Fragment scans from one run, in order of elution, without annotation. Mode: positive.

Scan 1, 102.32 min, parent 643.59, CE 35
ABUNDANT (40-100%): 599.32	611.19	625.30 | LESS ABUNDANT (10-40%): 335.46	567.42	583.32	626.14 | LOW ABUNDANCE (0-10%): 207.21	278.99	285.35	309.47	337.27	355.18	371.79	373.23	395.26	399.33	453.16	489.56	527.39	545.28	555.15	557.37	569.33	594.14	600.23	607.35	612.33

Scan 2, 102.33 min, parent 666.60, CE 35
ABUNDANT (40-100%): 650.53 | LESS ABUNDANT (10-40%): 446.56	577.47	595.30	601.05	609.17	619.25	622.20	626.49	635.57	636.30	640.47	649.67 | LOW ABUNDANCE (0-10%): 311.21	341.30	367.48	390.29	392.30	398.35	486.61	489.41	541.29	583.39	594.29	605.37	623.22	624.53	632.75

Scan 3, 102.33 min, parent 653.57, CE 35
ABUNDANT (40-100%): 383.23	384.26	636.53 | LESS ABUNDANT (10-40%): 201.09	214.98	218.87	229.16	233.05	313.09	341.17	355.31	371.22	389.24	401.15	406.81	595.30	611.48	612.32	623.34	627.38	635.60	637.37 | LOW ABUNDANCE (0-10%): 205.08	321.00	402.25	591.32	605.00	622.61

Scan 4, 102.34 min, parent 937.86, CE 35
ABUNDANT (40-100%): 625.49	643.01 | LESS ABUNDANT (10-40%): 373.07	417.13	431.09	863.84 | LOW ABUNDANCE (0-10%): 293.45	390.82	429.30	434.97	573.73	585.15	601.04	641.73	643.93	665.96	668.88	683.22	685.62	781.36	788.79	877.44	892.40	893.47	905.06	910.35	919.35	937.79

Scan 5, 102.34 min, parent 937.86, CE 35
ABUNDANT (40-100%): 417.10	625.40	626.40 | LESS ABUNDANT (10-40%): 429.16	431.07	432.13	642.70	643.89	864.76 | LOW ABUNDANCE (0-10%): 362.14	374.18	418.27	434.00	435.12	436.20	448.92	458.13	472.20	644.50	665.44	666.18	667.03	669.05	669.85	685.49	686.47	887.95	921.64

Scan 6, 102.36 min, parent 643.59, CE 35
ABUNDANT (40-100%): 599.25 | LESS ABUNDANT (10-40%): 335.48	567.22	611.28	625.35 | LOW ABUNDANCE (0-10%): 281.33	291.21	301.07	311.52	336.42	385.15	391.44	510.97	511.76	512.52	539.33	555.35	558.33	579.32	581.33	583.19	593.33	594.69	601.39	607.23	612.29	615.55	626.44

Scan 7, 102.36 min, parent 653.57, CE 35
ABUNDANT (40-100%): 383.26 | LESS ABUNDANT (10-40%): 201.03	215.23	218.95	233.06	313.10	333.27	341.41	355.28	369.27	371.37	384.28	389.17	401.08	402.40	605.40	623.42	635.56	636.43	637.27 | LOW ABUNDANCE (0-10%): 187.04	242.68	373.38	390.17	407.20	594.56	595.38	611.28

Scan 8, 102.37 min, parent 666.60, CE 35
ABUNDANT (40-100%): 619.04	636.26	650.39 | LESS ABUNDANT (10-40%): 390.49	567.36	583.28	595.30	600.46	601.21	605.39	609.27	619.67	624.39	633.02	637.22	640.46	651.43 | LOW ABUNDANCE (0-10%): 310.33	333.04	402.73	417.25	429.31	521.25	533.34	541.44	577.20	622.74	635.39

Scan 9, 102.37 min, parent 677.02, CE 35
ABUNDANT (40-100%): 658.44	659.30 | LESS ABUNDANT (10-40%): 495.38	572.81	589.23	602.64	603.91	609.30	616.46	626.40	630.81	641.19	644.32	645.41 | LOW ABUNDANCE (0-10%): 455.02	461.53	485.38	489.41	535.40	556.41	557.46	576.54	595.41	599.43	613.24	627.14	640.02	643.54

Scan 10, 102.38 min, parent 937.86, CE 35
ABUNDANT (40-100%): 625.44	626.42 | LESS ABUNDANT (10-40%): 417.15	418.09	643.18 | LOW ABUNDANCE (0-10%): 341.18	373.63	429.07	431.12	435.06	436.00	477.44	479.35	524.39	551.25	644.22	665.75	667.37	669.27	684.92	685.68	686.64	707.62	774.10	863.88	880.57	903.05	919.96

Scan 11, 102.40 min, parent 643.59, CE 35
ABUNDANT (40-100%): 599.28 | LESS ABUNDANT (10-40%): 335.30	567.27	611.18	625.34 | LOW ABUNDANCE (0-10%): 300.86	336.32	370.99	445.46	505.86	512.42	539.45	548.24	557.47	562.23	569.38	583.23	585.57	597.54	600.52	601.37	607.60	615.47	626.38

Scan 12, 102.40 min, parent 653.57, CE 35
ABUNDANT (40-100%): 383.31 | LESS ABUNDANT (10-40%): 201.01	205.03	215.13	233.05	333.22	355.21	369.25	371.38	384.36	389.25	401.29	402.31	605.32	623.28	627.36	635.97	636.65 | LOW ABUNDANCE (0-10%): 219.09	229.06	341.22	406.91	591.00	594.37	595.33	604.33	610.48	637.42

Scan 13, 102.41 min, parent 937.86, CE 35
ABUNDANT (40-100%): 417.11	625.33	626.45 | LESS ABUNDANT (10-40%): 418.10	431.03	432.14	433.36	435.00	472.32	642.82	644.18	669.49	863.97	864.83 | LOW ABUNDANCE (0-10%): 373.09	374.40	413.25	429.20	446.81	572.90	582.34	665.34	667.46	681.14	686.62	729.86	759.11	894.74

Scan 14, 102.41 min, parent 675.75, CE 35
ABUNDANT (40-100%): 657.36	658.23 | LESS ABUNDANT (10-40%): 608.24	615.45	617.70	626.40	639.61	643.30 | LOW ABUNDANCE (0-10%): 365.37	399.34	431.52	496.45	500.45	511.16	529.21	534.48	564.13	575.65	577.48	587.41	594.27	598.65	616.30	629.65	640.82	642.29	644.30	647.70

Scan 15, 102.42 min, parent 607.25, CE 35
ABUNDANT (40-100%): 547.30	579.31 | LESS ABUNDANT (10-40%): 519.27	548.35	580.30 | LOW ABUNDANCE (0-10%): 487.41	520.40	529.32	533.38	561.30	575.29	588.60	589.37

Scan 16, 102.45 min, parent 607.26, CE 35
ABUNDANT (40-100%): 547.27	579.33 | LESS ABUNDANT (10-40%): 519.30	548.28	580.32 | LOW ABUNDANCE (0-10%): 487.26	501.27	520.43	529.31	533.26	534.33	561.28	575.31	589.28

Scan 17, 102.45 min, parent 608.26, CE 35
ABUNDANT (40-100%): 547.32	548.29	579.32	580.34 | LESS ABUNDANT (10-40%): 519.31 | LOW ABUNDANCE (0-10%): 475.34	487.31	488.34	501.26	502.41	520.41	529.25	530.29	534.33	549.22	561.29	562.40	575.30	576.35	581.34	589.30	590.32

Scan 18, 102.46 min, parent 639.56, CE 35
ABUNDANT (40-100%): 597.29	608.23	621.57	622.36 | LESS ABUNDANT (10-40%): 282.14	333.42	369.31	371.26	372.23	389.28	390.31	406.93	408.16	573.48	580.35	581.31	591.46	594.56	598.40	609.12	611.44	612.58	623.20 | LOW ABUNDANCE (0-10%): 191.07	335.34	341.33	541.33	590.77

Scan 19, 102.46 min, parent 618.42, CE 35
ABUNDANT (40-100%): 352.27	599.55	600.34 | LESS ABUNDANT (10-40%): 247.24	265.26	283.19	284.21	300.58	301.26	309.34	340.53	427.26	500.98	520.10	526.31	527.34	537.30	538.53	544.02	552.78	557.57	558.45	559.46	569.27	586.58	601.31 | LOW ABUNDANCE (0-10%): 363.05	529.71

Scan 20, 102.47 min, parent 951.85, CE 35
ABUNDANT (40-100%): 935.77 | LESS ABUNDANT (10-40%): 430.99	683.22	701.43	905.35	921.73	933.49	934.44 | LOW ABUNDANCE (0-10%): 301.89	327.35	353.28	433.18	461.08	603.41	605.32	615.17	637.25	639.46	646.84	697.57	790.00	814.55	837.25	848.36	849.79	865.92	902.63	917.47

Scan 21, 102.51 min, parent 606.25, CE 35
ABUNDANT (40-100%): 547.26	579.32 | LESS ABUNDANT (10-40%): 519.34 | LOW ABUNDANCE (0-10%): 487.33	501.25	529.30	533.28	534.32	561.30	574.29	575.28	589.30

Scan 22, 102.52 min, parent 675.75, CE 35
ABUNDANT (40-100%): 657.44 | LESS ABUNDANT (10-40%): 505.15	615.60	617.53	629.55	631.26	639.58	643.07	644.40	658.25 | LOW ABUNDANCE (0-10%): 307.21	353.41	441.99	457.60	491.72	506.20	557.58	570.43	583.44	587.56	601.34	613.68	616.59	623.19	641.18	646.35	647.98	648.97

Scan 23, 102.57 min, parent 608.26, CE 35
ABUNDANT (40-100%): 547.35	548.31	579.32	580.33 | LESS ABUNDANT (10-40%): 519.35 | LOW ABUNDANCE (0-10%): 487.26	488.28	501.37	502.34	520.34	529.31	530.28	549.40	561.26	562.41	575.32	576.31	581.33	589.26	590.26

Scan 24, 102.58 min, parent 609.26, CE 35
ABUNDANT (40-100%): 548.33	549.31	580.28	581.32 | LESS ABUNDANT (10-40%): 520.40	547.52 | LOW ABUNDANCE (0-10%): 488.38	489.28	502.39	519.57	521.45	530.28	531.32	562.38	563.51	576.30	577.39	590.31	591.31

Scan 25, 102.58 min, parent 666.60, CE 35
ABUNDANT (40-100%): 607.28	649.48 | LESS ABUNDANT (10-40%): 317.21	327.30	337.31	373.32	385.29	389.39	406.59	521.32	579.17	621.33	634.96	635.91	648.51	650.27 | LOW ABUNDANCE (0-10%): 275.20	307.81	312.31	321.03	387.28	388.51	391.28	591.30	603.98	617.15	618.45	639.88

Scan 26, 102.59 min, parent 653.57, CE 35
ABUNDANT (40-100%): 383.25 | LESS ABUNDANT (10-40%): 187.01	200.93	215.03	218.91	355.22	369.20	389.23	401.36	603.25	620.77	621.41	634.66	635.49 | LOW ABUNDANCE (0-10%): 204.90	229.03	232.97	285.26	303.06	323.16	327.26	333.33	341.17	371.24	400.65	563.48	593.45	599.53

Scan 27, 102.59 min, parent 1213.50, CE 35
ABUNDANT (40-100%): 393.10	440.26	559.76	606.62	740.66	772.73	826.44	907.56	927.36	982.54	1082.49	1124.62	1137.64	1163.94 | LESS ABUNDANT (10-40%): 453.18	526.62	629.58	641.55	728.46	804.50	877.73	962.23	967.32	1004.94	1140.09	1170.11	1180.56	1194.80

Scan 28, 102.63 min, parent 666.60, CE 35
ABUNDANT (40-100%): 606.24	647.77	648.68 | LESS ABUNDANT (10-40%): 610.23	616.97	617.58	634.43	635.34 | LOW ABUNDANCE (0-10%): 291.25	308.51	314.04	332.27	334.30	373.46	453.59	534.16	552.38	559.40	573.21	592.25	594.92	603.36	607.19	620.38	621.74	622.54	623.37	649.56

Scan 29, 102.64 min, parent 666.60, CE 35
ABUNDANT (40-100%): 635.27	648.96	649.64 | LESS ABUNDANT (10-40%): 317.19	337.36	345.47	371.26	373.08	389.29	479.32	579.45	593.58	607.24	609.15	611.46	617.13	618.15	621.21	623.37	625.38	636.26	639.29	640.34	650.72 | LOW ABUNDANCE (0-10%): 407.01	599.86	613.86	631.31

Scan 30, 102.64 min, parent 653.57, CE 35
ABUNDANT (40-100%): 383.29	621.25 | LESS ABUNDANT (10-40%): 201.06	215.05	219.00	333.27	355.31	369.13	389.14	401.17	406.76	603.33	634.73	635.50 | LOW ABUNDANCE (0-10%): 187.01	228.98	233.00	243.08	299.21	313.18	319.24	327.24	341.29	345.09	350.72	371.21	373.20	623.42

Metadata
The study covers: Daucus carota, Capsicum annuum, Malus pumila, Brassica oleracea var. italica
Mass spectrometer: LTQ-FT (Thermo Fisher Scientific)
Sample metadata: organism: Brassica oleracea var. italica; tissue: stalk and floret; isolate: KDRI2022_SE62_KP002
Dataset: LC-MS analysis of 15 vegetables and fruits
